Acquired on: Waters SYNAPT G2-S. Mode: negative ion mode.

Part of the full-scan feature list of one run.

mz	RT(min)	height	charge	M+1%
167.144	7.02	1.2e3	-	-
127.113	7.02	9.4e2	-	-
222.113	7.02	8.4e2	-	-
252.124	7.02	7.9e2	-	-
331.060	7.02	7.5e2	-	-
663.042	7.02	7.4e2	-	-
383.167	7.02	5.2e2	-	-
237.149	7.02	5.0e2	-	-
1041.492	7.04	8.5e2	-	-
315.076	7.04	8.1e2	-	-
657.367	7.04	7.6e2	-	-
321.171	7.04	5.9e2	-	-
281.175	7.04	5.9e2	-	-
178.949	7.04	5.8e2	-	-
514.281	7.06	1.5e3	-	-
329.064	7.06	1.2e3	-	-
736.164	7.06	1.1e3	-	-
245.034	7.06	9.8e2	-	-
339.141	7.06	7.6e2	-	-
437.208	7.06	7.6e2	-	-
195.139	7.06	6.3e2	-	-
230.148	7.06	6.1e2	-	-
445.210	7.06	6.1e2	-	-
573.185	7.06	5.4e2	-	-
393.149	7.06	5.1e2	-	-
447.121	7.06	4.8e2	-	-
430.838	7.06	4.7e2	-	-
527.069	7.07	1.6e3	-	-
395.240	7.07	1.3e3	-	-
521.052	7.07	9.8e2	-	-
489.196	7.07	8.9e2	-	-
264.124	7.07	7.9e2	-	-
223.134	7.07	7.7e2	-	-
209.080	7.07	7.7e2	-	-
389.080	7.07	6.0e2	-	-
339.198	7.07	6.0e2	-	-
267.160	7.07	5.4e2	-	-
339.019	7.07	4.0e2	-	-
250.144	7.09	1.6e3	-	-
439.266	7.09	1.2e3	-	-
